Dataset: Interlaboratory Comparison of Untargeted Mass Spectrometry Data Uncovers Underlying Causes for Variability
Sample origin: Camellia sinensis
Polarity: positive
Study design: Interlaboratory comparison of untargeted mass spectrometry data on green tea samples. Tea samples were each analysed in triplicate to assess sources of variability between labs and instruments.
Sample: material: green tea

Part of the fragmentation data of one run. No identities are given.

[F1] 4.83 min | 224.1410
         m/e norm. int. %
    165.0553          100
    121.0647           29
     93.0701           26
    101.9497           18
    166.0583           11
     79.0548            8
     97.9692            7
    122.0670            5

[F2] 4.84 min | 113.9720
         m/e norm. int. %
     77.0376          100
     59.0741           67
     58.0660           58
     71.9541           40
     72.9353           37
     86.0946           34
     91.0064           32
     59.0662           32
     74.0952           29
     72.9955           24
    103.9523           18
     96.0164           14

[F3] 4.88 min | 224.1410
         m/e norm. int. %
    165.0551          100
     93.0701           20
    121.0647           19
    101.9503           18
    166.0583            7
     79.0547            5
    119.0475            5

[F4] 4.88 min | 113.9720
         m/e norm. int. %
     77.0372          100
     59.0724           66
     58.0647           51
     58.9713           44
     75.0187           33
     80.9968           26
     95.0100           24
     97.0424           17
     74.9358           12
     72.9346            9
     74.0998            8

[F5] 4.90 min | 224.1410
         m/e norm. int. %
    165.0545          100
     93.0704           34
    121.0650           29
    101.9504           14
     79.0540            9
    166.0595            7
    137.9662            5
     91.0549            5

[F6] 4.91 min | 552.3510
         m/e norm. int. %
    184.0726          100
    104.1067           40
    435.3207           28
    534.3140           28
    452.2329           28
    453.8058           24
    153.0220           14
    206.1610           14
    231.1148           14
    412.2097           13
    245.1550           13
    382.1602           13
    184.0844           13
    474.1974           13
    185.0716           12
    423.3313           11
    488.6965           11
    227.1252           11
    367.1767           10
    397.1804            9
    139.0428            9
    337.2264            9

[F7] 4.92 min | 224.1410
         m/e norm. int. %
    165.0556          100
     93.0706           27
    121.0653           21
    101.9513           10
     79.0551            7
    166.0591            7
     60.0815            5
    119.0491            5
    163.0702            4

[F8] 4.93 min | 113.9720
         m/e norm. int. %
     77.0422          100
     59.0715           80
     74.0960           19
     77.0332           18
     89.0389           16
     85.0757           16
     95.0571           14
    100.9964           11

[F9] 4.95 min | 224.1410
         m/e norm. int. %
    165.0555          100
     93.0707           32
    121.0650           31
    101.9505           14
    166.0597            9
     79.0529            8
    137.9658            6
    119.0508            5
     60.0812            5
     58.0649            5
     91.0549            4

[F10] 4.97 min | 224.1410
         m/e norm. int. %
    165.0551          100
     93.0697           41
    121.0658           30
    101.9497           16
    166.0589           13
     79.0552            7
     60.0806            4

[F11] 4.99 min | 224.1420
         m/e norm. int. %
    165.0547          100
    121.0652           31
     93.0703           28
    101.9508           11
    166.0604            9
     79.0543            7
    119.0492            6
     97.9697            5
     58.0654            4

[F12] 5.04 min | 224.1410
         m/e norm. int. %
    165.0551          100
    121.0650           36
     93.0708           28
    101.9497           16
    166.0591           10
     79.0532            9
    142.9762            6
     97.9681            5
    122.0690            4

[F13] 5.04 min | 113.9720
         m/e norm. int. %
     77.0401          100
     58.0634           86
     59.0705           35
    101.0867           34
     72.9874           18
     77.9824           15
     71.9501           13
     59.0763           11

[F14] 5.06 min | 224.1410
         m/e norm. int. %
    165.0552          100
     93.0700           33
    121.0651           29
    101.9513           16
    166.0568           10
     79.0543            8
    137.9668            6
     97.9680            4

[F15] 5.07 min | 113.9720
         m/e norm. int. %
     77.0375          100
     92.0009           32
     58.0633           27
     72.9383           23
     97.0408           22
     98.0072           21
     80.0582           16
     74.0962           15
     78.0419           15
     77.0485           13
     75.0115           11
     87.1119           10
     91.0022           10
     95.0483           10
     95.9763            9

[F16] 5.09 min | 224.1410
         m/e norm. int. %
    165.0550          100
     93.0703           34
    121.0648           28
    101.9509           16
    166.0590           12
     79.0547            7
     97.9704            5
    119.0510            5

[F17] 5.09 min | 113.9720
         m/e norm. int. %
     74.0984          100
     72.9364           59
     77.0369           52
     74.9909           46
     89.0390           46
     84.9674           44
     79.0585           37
     58.0674           32
    111.8439           31

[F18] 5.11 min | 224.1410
         m/e norm. int. %
    165.0549          100
     93.0707           35
    121.0655           31
    101.9502           21
    166.0576           13
     79.0536            8
    142.9795            6
     97.9700            5

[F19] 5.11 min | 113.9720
         m/e norm. int. %
     77.0405          100
     75.0262           72
     59.0721           67
     75.0093           38
     91.0033           29
     58.0657           25
     89.0155           20
     91.0581           16
     72.9355           15
     76.9215           14

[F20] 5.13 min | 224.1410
         m/e norm. int. %
    165.0555          100
    121.0662           36
     93.0706           34
    101.9497           15
    166.0582            9
     79.0539            7
     58.0655            6
     94.0755            4

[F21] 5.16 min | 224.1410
         m/e norm. int. %
    165.0554          100
    121.0652           33
     93.0702           25
    101.9510           15
    166.0583            8
     97.9708            7
     79.0538            7
     91.0541            4

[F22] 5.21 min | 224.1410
         m/e norm. int. %
    165.0544          100
    187.1310           85
     93.0707           30
    121.0656           26
    101.9502           16
    182.1267           13
    166.0581           13
     79.0547            8
    169.1204            7
    186.1286            6

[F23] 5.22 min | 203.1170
         m/e norm. int. %
    203.1172          100
    121.0438           30
    147.1172           26
    124.9641           23
    119.0826           19
    163.1085           19
    147.0822           17
    157.1019           16
    171.0831           16
    174.0632           15
     97.9914           14
    121.0937           13
    119.0451           13
    142.0682           12
    121.9618           12
     98.9627           11
    105.0706           11
    116.9516           11
     81.0688           10
    122.9656           10
    189.1680           10
    109.0309           10

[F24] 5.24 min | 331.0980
         m/e norm. int. %
    298.0487          100
    316.0575           91
    299.0533           38
    285.0768           20
    253.0489           17
    313.0725           13
    245.1172           10
    271.0588            9
    317.0594            9
    301.0344            8
    250.8838            8
    303.0864            7
    288.0699            6
    270.0517            5
    318.0628            5
    287.0540            5
    242.0549            4
    300.0542            4
    254.0496            4
    252.8796            4

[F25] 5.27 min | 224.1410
         m/e norm. int. %
    165.0547          100
     93.0701           32
    121.0657           31
    101.9507           18
     79.0542           10
    166.0585            9
     97.9683            7
     91.0557            6
    119.0490            5
    122.0686            4

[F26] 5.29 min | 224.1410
         m/e norm. int. %
    165.0554          100
     93.0705           32
    121.0648           19
    101.9504           13
    166.0579           10
    119.0500            8
     94.0718            4
     79.0540            4

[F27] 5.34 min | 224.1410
         m/e norm. int. %
    165.0545          100
     93.0706           39
    121.0662           35
    101.9510           14
    166.0576            8
     79.0548            7
    141.9591            5
     91.0538            5
     58.0654            5
     94.0743            4
    119.0522            4

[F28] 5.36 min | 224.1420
         m/e norm. int. %
    165.0557          100
     93.0706           28
    121.0645           27
    101.9515           19
     79.0541           11
    166.0578           10
     94.0735            4

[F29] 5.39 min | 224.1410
         m/e norm. int. %
    165.0553          100
     93.0706           37
    121.0649           28
    101.9513           18
    207.0325           14
    166.0558            7
     79.0549            6
     91.0550            4
     58.0650            4

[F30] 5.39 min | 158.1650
         m/e norm. int. %
    102.0922          100
    117.9591           17
     57.0691           10
     76.9335           10
    133.0665            8
    103.0949            7
    119.0861            5
    130.0519            5
    105.0712            5
    115.9645            5
     81.0684            5
    116.9778            5
    132.0866            4

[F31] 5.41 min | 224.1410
         m/e norm. int. %
    165.0558          100
    121.0648           34
     93.0704           31
    207.0324           18
    101.9505           13
     79.0538            9
    166.0562            9
    119.0512            7
    122.0687            5

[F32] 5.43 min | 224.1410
         m/e norm. int. %
    165.0552          100
    121.0660           32
     93.0704           32
    101.9502           16
    166.0598           14
     79.0540            9
    119.0490            6
    185.0107            5
    207.0328            5

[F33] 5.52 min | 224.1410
         m/e norm. int. %
    100.1127          100
    165.0547           69
    143.1180           33
    121.0654           22
     93.0698           21
     83.0856           11
    101.1162           11
    101.9509           10
    166.0585            8
     79.0547            5

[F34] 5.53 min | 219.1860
         m/e norm. int. %
    203.1431          100
    136.9318           94
    178.1218           34
    163.0398           27
    119.0487           23
    118.9199           19
    204.1484           14
    185.1349            8
     58.0668            7
    135.0439            6
    181.1193            6
    121.1051            5
    135.0576            5
     92.0481            5
    119.0858            5
    154.9420            5
    163.1756            4
    205.0966            4
    201.0393            4
    165.0666            4
    207.0298            4

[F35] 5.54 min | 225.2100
         m/e norm. int. %
    100.1126          100
    143.1183           31
    165.0556           10
     83.0856           10
    101.1157            7
     93.0704            4

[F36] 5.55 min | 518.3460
         m/e norm. int. %
    184.0736          100
    104.1077           50
    500.3098           21
    501.3188           13
    419.3325           12
    275.1975           12
    401.3182           10
    500.3343            9
    149.1317            9
    105.1113            8
    421.3358            8
    437.3211            7
    501.3379            7
    123.1206            7
    479.2284            7
    171.1064            7
    131.0854            6
    419.3162            6
    258.1214            6
    169.0991            6
    481.0748            6
    502.1064            6

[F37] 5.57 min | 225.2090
         m/e norm. int. %
    100.1124          100
    165.0548           52
    143.1185           30
    121.0657           17
     93.0708           17
    101.9513           12
     83.0856           12
    101.1152            7
    166.0582            6

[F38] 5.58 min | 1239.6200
         m/e norm. int. %
    625.1551          100
    626.1612           24
    637.4106           10
    435.3240            9
    339.0937            7
   1087.4827            7
    627.1681            6
    438.3450            4

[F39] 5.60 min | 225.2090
         m/e norm. int. %
    165.0556          100
    100.1122           60
    101.9501           32
    121.0658           28
     93.0710           26
    166.0591           23
    143.1198           23
     83.0868            8
     79.0552            6
     94.0740            5
    119.0504            5
    167.0602            4
    109.1010            4

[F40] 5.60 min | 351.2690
         m/e norm. int. %
    259.2063          100
    241.1904           26
    161.1348           21
    242.1968           20
    105.0664           18
    149.1329           16
    133.1015           16
    260.2048           15
    175.1489           14
    135.1167           12
    147.1166           11
    173.1288           11
    103.0763            9
    148.1246            9
    119.0844            8
    107.0866            8
    309.0501            7
    171.1181            7
    187.1450            7
    157.1086            7
    272.8785            7
    129.0709            7

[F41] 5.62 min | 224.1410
         m/e norm. int. %
    165.0553          100
    121.0666           31
     93.0700           29
    100.1126           26
    101.9507           15
    166.0582           10
     79.0528            9
    143.1199            8
    119.0499            6
     58.0650            4

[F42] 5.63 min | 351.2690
         m/e norm. int. %
    259.2056          100
    241.1940           30
    161.1337           26
    135.1172           23
    260.2084           22
    147.1183           22
    133.1014           16
    175.1466           12
    149.1296           10
    109.1017           10
    159.1164           10
    231.2080            9
    121.1007            8
    185.1344            7
    149.1388            7
    242.1983            7
    107.0875            7
    105.0706            7
    119.0845            6
     95.0851            6
    145.1009            6
    333.2397            5

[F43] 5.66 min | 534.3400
         m/e norm. int. %
    184.0742          100
    104.1079           95
    518.3231           27
    516.3132           19
    251.1644           10
    517.3173            8
    185.0776            7
    519.3248            6
    419.3318            6
    437.3428            5

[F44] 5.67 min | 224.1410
         m/e norm. int. %
    165.0549          100
     93.0702           41
    121.0643           25
    101.9501           14
    100.1110           10
    166.0597           10
     79.0547            8
    119.0498            5
    100.1188            5
    143.1190            4

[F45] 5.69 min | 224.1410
         m/e norm. int. %
    165.0555          100
     93.0709           38
    121.0657           29
    100.1115           15
    101.9504           12
     79.0538            8
    166.0601            7
     58.0672            7
     91.0561            4
    119.0492            4

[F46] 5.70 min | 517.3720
         m/e norm. int. %
    251.1650          100
    233.1561           43
    503.3250           26
    499.3510           24
    419.3288           20
    109.1009           19
    205.1333           16
    467.2432           15
    343.1907           15
    201.1283           14
    184.0687           12
    500.3178           11
    229.0899           11
    500.3501           11
    401.1584           11
    243.1175           10
    485.2868           10
    107.0842            9
    311.1991            9
    382.1435            9
    135.0804            9
    510.7499            9

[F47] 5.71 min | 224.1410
         m/e norm. int. %
    165.0547          100
     93.0709           38
    121.0652           28
    100.1123           16
    101.9496           14
    166.0581           12
    119.0493            6
     79.0541            6
    143.1186            5
     58.0640            5

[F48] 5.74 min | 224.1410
         m/e norm. int. %
    165.0549          100
     93.0706           34
    121.0646           32
    101.9503           15
    166.0594           10
     79.0545            7
    100.1122            7
    142.9788            4
     58.0649            4

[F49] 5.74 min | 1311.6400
         m/e norm. int. %
    655.1700          100
    656.1693           20
    339.0902           14
    453.3245           12
    679.4077           12
    321.0818           11
    657.1710            9
    619.4009            9
    419.3261            9
    279.1089            9
    437.3305            8
    455.3564            8
    529.3718            8
    407.3292            8
    334.1917            8
    309.0766            7
     83.0508            6
    511.3524            6
    295.1004            5

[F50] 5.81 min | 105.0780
         m/e norm. int. %
     79.0541          100
     77.0375           86
    103.0583           51
     78.0417           35
    103.0505           18
     70.0659           15
     65.0364           13
     89.0764           13
     80.0581           10
     88.0806            9

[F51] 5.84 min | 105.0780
         m/e norm. int. %
    103.0507          100
     79.0577           67
     65.0376           46
     79.0506           46
     77.0333           44
     81.0690           41
     64.0183           30
     91.0585           29
    103.0580           23
    102.0459           19
     61.0819           19
     68.9427           17
     67.0549           16

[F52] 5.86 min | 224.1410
         m/e norm. int. %
    165.0548          100
     93.0698           36
    121.0648           29
    101.9508           12
    166.0584           11
     79.0543            9
    100.1138            6
    119.0501            5

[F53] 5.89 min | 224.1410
         m/e norm. int. %
    165.0553          100
    121.0655           37
     93.0697           31
    166.0584           14
    101.9498           12
    100.1118            9
     79.0548            7
     58.0658            5
     94.0685            5
    143.1204            4

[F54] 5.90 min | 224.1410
         m/e norm. int. %
    165.0554          100
     93.0700           35
    121.0651           24
    101.9508           16
    100.1120           10
     79.0530            8
    166.0583            7
    119.0495            6
     94.0721            5
    122.0689            5

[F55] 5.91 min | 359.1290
         m/e norm. int. %
     88.0229          100
    344.0843           63
    318.9286           61
    326.0773           59
    229.1192           46
    323.0853           26
    186.0239           24
    235.1419           24
    331.1972           22
    249.1006           20
     81.0699           19
    285.1490           19
    317.2372           19
    121.1044           19
    344.1016           18
    131.0894           17
    199.1500           16
    316.9294           16
    319.9202           16
    327.0756           16
    149.1372           15
    230.1209           15

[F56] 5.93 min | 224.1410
         m/e norm. int. %
    165.0556          100
     93.0701           31
    121.0651           29
    101.9496           14
    166.0575           10
    100.1135           10
     79.0533            7
     58.0646            5
    119.0498            4

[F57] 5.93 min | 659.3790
         m/e norm. int. %
    283.1519          100
    207.0986           27
    659.3710           17
    359.2086           11
    284.1496           11
    345.1959           10
    315.1807            9
    301.0205            9
    377.0424            9
    269.1331            8
    253.1425            7
    475.2262            7
    239.1124            7
    184.0772            6
    597.3137            6
    513.2152            5
    420.3452            5
    604.9999            5
    423.7134            5
    644.3627            5
    127.0399            4
    347.1896            4

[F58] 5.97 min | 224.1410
         m/e norm. int. %
    165.0558          100
     93.0701           25
    121.0652           23
    101.9505           15
    166.0568           10
    100.1124            8
     79.0539            6
     58.0649            6
    119.0496            5

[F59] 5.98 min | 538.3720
         m/e norm. int. %
    520.3423          100
    521.3441           71
    104.1075           70
    184.0737           64
    538.3697           55
     83.0469           42
    273.1780           39
    165.1253           38
    107.0868           37
    185.0780           34
    275.2024           27
     86.0946           26
    343.1418           25
    173.0971           24
    315.1619           23
    287.1580           23
    523.2449           22
    131.0500           22
    199.1112           20
    258.1050           20
    521.3737           19
    151.0042           19

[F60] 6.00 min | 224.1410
         m/e norm. int. %
    165.0548          100
     93.0701           34
    121.0650           31
    101.9505           18
    166.0601            8
     79.0548            7
    119.0476            6

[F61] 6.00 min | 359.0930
         m/e norm. int. %
    344.0526          100
    328.0573           70
    345.0516           21
    329.0585            7
    343.0453            5

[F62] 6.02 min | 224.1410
         m/e norm. int. %
    165.0553          100
     93.0710           38
    121.0650           29
    101.9503           13
    166.0592            9
     79.0546            7
    137.9657            5
    100.1133            5
     60.0798            5

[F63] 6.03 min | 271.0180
         m/e norm. int. %
     72.0447          100
    225.9469           18
    165.9797           12
     73.0479            7
    227.9412            5
